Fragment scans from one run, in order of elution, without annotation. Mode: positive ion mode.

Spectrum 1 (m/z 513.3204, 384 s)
513.3201 999
511.3042 372
449.2602 45
493.2967 38
184.0773 37
431.2452 24
413.2345 22
467.2730 20
494.2951 17
510.2901 17
133.1061 14
460.2063 12
124.0438 12
104.1146 11
495.3019 11
415.2793 10
496.3434 10
109.1059 9
511.1774 9
157.1049 9
161.1384 9
411.2514 8
121.1074 8

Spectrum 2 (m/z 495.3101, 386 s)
495.3096 999
411.2516 104
327.1961 73
355.1891 47
184.0768 45
165.0947 36
412.2556 31
477.2968 20
342.1843 15
205.1276 14
104.1111 13
109.1053 13
280.1530 13
328.2068 12
393.2387 11
326.1838 11
493.2976 11
337.2083 10
179.0754 10
461.2970 9
191.1105 9
203.1092 9
367.2240 8
331.2257 8
356.1870 8
395.2133 8
467.2714 8
478.3126 7
341.1807 7
177.0936 7
333.2490 7
240.1045 6
161.1383 6
413.2535 6
385.2313 6
137.0975 5

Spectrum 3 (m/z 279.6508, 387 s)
184.0773 999
104.1114 511
198.9717 317
136.9359 302
125.0042 301
112.9960 301
131.0063 301
180.9617 277
216.9819 275
154.9466 206
172.9561 191
149.0168 189
162.9514 186
86.1016 183
190.9668 152
210.9729 139
118.9250 125
139.0359 107
228.9823 100
185.0810 85
192.9610 76
81.0758 75
240.1030 70
95.0898 63
258.0441 63
163.0192 61
181.0297 50
109.1076 46
199.9815 44
246.9886 41
244.0267 40
98.9888 38
225.1363 38
135.9287 35
166.0662 32
102.9314 30

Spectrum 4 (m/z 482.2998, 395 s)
308.2984 999
482.2975 373
309.3005 204
446.2892 84
307.2879 32
446.7899 31
121.1050 29
230.1228 27
480.2908 26
479.2790 23
107.0921 22
109.1065 21
165.0909 21
315.2377 20
447.2892 19
184.0759 19
149.0994 18
478.2174 16
95.0915 15
155.0137 15
479.3220 15
210.1193 14
464.2834 14
203.1494 14

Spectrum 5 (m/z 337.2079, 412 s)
337.2083 999
319.1981 238
320.2035 75
123.0485 74
335.1891 71
289.1591 65
301.1584 50
180.1065 42
147.0003 38

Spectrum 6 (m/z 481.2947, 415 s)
165.0954 999
481.2939 839
317.2483 813
184.0765 766
104.1110 507
125.0049 271
205.1269 262
187.0394 247
231.1411 245
240.1039 222
318.2503 205
191.1124 188
203.1098 175
181.0321 153
425.3471 140
313.2738 128
86.1030 124
95.0911 124
137.1375 114
177.0941 110
479.2795 108
109.1072 96
206.1278 96
166.0976 89
426.3481 89
337.2058 86
343.2287 83
149.1011 81
308.2998 74
123.1222 72
163.1178 63
189.0971 62
189.1313 62
188.0429 60
319.2528 60
139.0783 59

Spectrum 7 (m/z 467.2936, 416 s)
467.2941 999
465.2986 113
427.2827 106
293.3042 103
438.2901 99
292.3051 98
155.0149 73
117.0948 60
464.3098 58
105.0761 56
283.9830 56
431.2819 52

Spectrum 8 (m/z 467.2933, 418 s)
467.2924 999
465.3046 171
292.3035 159
427.2833 96
293.3037 74
226.1472 68
428.2839 61
81.0756 51
155.0171 50
337.2127 48

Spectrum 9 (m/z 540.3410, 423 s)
540.3410 999
504.3325 144
131.0746 99
504.8316 65
538.3356 33
505.3299 29
201.0985 27
117.0948 24
175.1375 23
505.8318 21
133.0921 18
537.2981 17
361.1807 16

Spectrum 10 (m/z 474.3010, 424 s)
474.3000 999
438.2897 454
165.0939 277
438.7928 174
205.1230 93
152.0364 58
191.1077 55
230.1204 54
139.0287 52
439.2994 51
201.1067 50
81.0758 49
95.0880 48
133.1073 44
223.1320 40
201.0101 40
131.0728 39
203.1075 39
405.1793 36
403.2352 35
471.3379 35
161.1367 34
259.1450 34
280.0178 33
472.1787 33
187.1498 31
161.1048 31
179.1130 30

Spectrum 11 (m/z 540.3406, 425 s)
540.3412 999
504.8329 51
504.3268 50
131.0769 24
242.2886 20
511.8405 19
505.3268 18
230.1141 17
361.1915 17
511.3340 17
505.8293 15
117.0960 14
538.3555 14
419.2287 13
521.3074 13
498.4944 12
537.3373 12
233.1648 11
255.1593 11

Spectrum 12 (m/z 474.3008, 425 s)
474.3009 999
438.2888 417
438.7910 227
165.0945 149
439.2923 87
201.0997 62
135.1217 54
161.1348 47
231.1434 45
191.1107 41
181.0845 39
131.0766 39
123.1212 32
188.1505 32
187.1154 29
189.0955 29
217.1240 26
147.1207 26
205.1258 26
137.1013 25
471.2533 25
230.1170 24
194.1108 24
472.1878 23
371.2334 22
203.1104 22
189.1284 22
439.8032 21

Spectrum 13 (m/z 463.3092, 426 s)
151.0796 999
131.0748 220
165.0939 178
152.0820 131
461.2755 120
205.1262 106
292.3053 77
389.2545 74
103.0816 71
95.0901 68
123.0833 68
206.1280 67
133.1073 60
161.1378 59
199.1580 58
107.0912 53

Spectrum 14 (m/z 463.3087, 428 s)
151.0787 999
131.0741 252
165.0938 152
191.1107 124
152.0827 102
205.1228 83
461.2720 78
166.1000 71
137.1351 68
109.1064 57
353.2075 53
371.2381 49
292.3018 48

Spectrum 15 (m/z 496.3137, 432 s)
496.3137 999
184.0754 30
155.0161 26
493.3065 22
467.3064 22
460.3067 20
124.0424 19
98.9889 15
201.1320 14
477.3081 14

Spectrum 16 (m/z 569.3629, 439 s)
569.3611 999
533.3501 41
533.8537 38
117.0954 32
165.0955 25
535.3082 14
361.1861 14
131.0734 14
534.3495 12
477.2727 12
175.1350 11
389.2537 11
540.3525 11
233.1775 10
313.1952 8
103.0425 8
142.9456 8
242.2838 8
289.1585 8
419.2216 7
177.1167 7
118.0981 7
540.8505 6

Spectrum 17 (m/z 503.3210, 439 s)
503.3210 999
467.3112 437
467.8148 270
468.3140 101
501.3567 90
131.0748 29
467.7672 25
175.1361 24
443.3487 21
230.1199 21
165.0929 19
181.0815 19
93.0765 18
172.0792 17
371.2360 17
500.3488 17
147.1189 17
192.0501 16
477.3387 16
429.2859 16

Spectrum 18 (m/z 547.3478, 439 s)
547.3480 999
518.3441 37
487.2830 37
511.3384 28
117.0955 27
511.8389 26
505.3201 26
375.1992 19
184.0772 16
103.0427 15
518.8463 15
104.1138 14
523.3351 14
131.0741 14
491.2895 12
488.2858 11
313.2007 11
175.1370 11
545.3692 10
146.9865 10
371.2375 9
95.0907 9
461.2592 8
508.3455 8

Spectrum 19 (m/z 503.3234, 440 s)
503.3217 999
467.3108 454
467.8132 323
468.3140 82
501.3566 73
131.0759 72
201.1012 42
230.1211 34
389.2589 27
461.2775 24
259.1410 23
181.0872 22
468.8153 21
194.1110 19
371.2193 18
443.3475 18

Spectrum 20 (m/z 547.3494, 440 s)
547.3471 999
511.3408 47
487.2790 45
117.0969 30
518.3433 28
184.0766 27
523.3324 22
545.3550 20
104.1115 19
175.1342 19
375.2029 18
488.2831 17
512.3425 16
505.3259 15
103.0452 15
524.3369 14
233.1801 13
518.8526 13
511.8333 13
519.3502 13
313.2007 13
317.1605 13
146.9842 12
491.2811 12
341.3087 10
103.0807 9
433.2388 9
86.1044 8
506.3231 8

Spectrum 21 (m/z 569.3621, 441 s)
569.3618 999
165.0942 52
533.3520 44
533.8527 31
142.9440 28
540.3602 25
117.0944 22
477.2639 21
540.8651 19
131.0756 17
419.2302 14
175.1348 11
541.3684 11
534.3174 10
566.3527 10
185.1374 9
535.3107 9

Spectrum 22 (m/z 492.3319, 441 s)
131.0750 999
461.2833 319
402.8495 214
327.1783 212
115.0804 197

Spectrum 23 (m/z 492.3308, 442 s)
131.0742 999
489.3175 470
247.1395 350
255.1610 350
147.1238 333
155.0130 333

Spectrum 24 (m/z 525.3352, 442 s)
184.0776 999
525.3356 975
104.1117 221
341.3085 111
489.3238 71
506.3632 61
125.0042 53
185.0789 53
496.3360 34
86.1012 26
258.1182 26
117.0935 26
142.9443 24
496.8351 24
175.1367 23
342.3094 22
87.0507 21
497.2926 21
331.1689 19

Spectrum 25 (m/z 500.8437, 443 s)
467.3124 999
467.8130 524
499.3410 354
498.3298 219
468.3169 196
131.0758 185
117.0962 115
259.1431 92
497.3275 91
499.2712 81
487.3140 80

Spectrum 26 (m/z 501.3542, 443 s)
501.3574 999
467.3118 175
467.8111 80
499.3453 73
468.3153 40
131.0752 24
115.0802 18
499.2525 16
461.2651 15
223.1750 14

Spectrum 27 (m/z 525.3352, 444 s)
525.3346 999
184.0764 601
104.1128 89
341.3074 61
496.3313 34
125.0046 30
496.8361 30
506.3557 29
489.3300 28
185.0777 27
142.9422 27
117.0956 27
523.2961 26
86.1014 26
117.0583 25
505.2959 24
313.1991 21
523.3303 21
389.2277 15
131.0757 14
447.2592 14
258.1187 14
507.3575 13
331.1731 13

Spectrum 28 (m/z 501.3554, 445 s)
501.3561 999
467.3131 141
467.8145 99
131.0746 40
499.3796 38
499.3252 28
230.1200 24
498.3616 21
95.0898 20
165.0956 18

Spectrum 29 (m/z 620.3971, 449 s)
620.3962 999
584.3864 93
131.0755 68
584.8810 67
585.3866 46
117.0956 40
371.2140 31
175.1392 29
353.2039 25
591.3975 22
103.0438 19
103.0799 18
617.3794 16
617.4158 15
540.0103 14
233.1800 14

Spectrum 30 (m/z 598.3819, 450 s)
598.3819 999
562.3679 57
562.8801 47
569.3799 25
131.0745 22
175.1369 21
117.0945 21
233.1801 15
419.2294 14
595.2925 12
569.8829 12
477.2741 11
103.0427 11
103.0807 11
279.2352 11
457.3368 10
563.3853 10
115.0786 10
361.1896 9
462.2698 9
86.1031 8
313.2033 8
535.3178 7
118.1032 7

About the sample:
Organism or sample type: Mus musculus
Mass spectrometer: impact
Sample: method: LC-MS C18 positive ESI, maXis Impact; latitude and longitude as deposited: 32.84 N, 117.26 W; health: Chagas disease (infected); infection phase: post; extract: 50% methanol; material: feces; treatment: Trypanosoma cruzi infection (CL+Luc); time: day 3 post-infection
MassIVE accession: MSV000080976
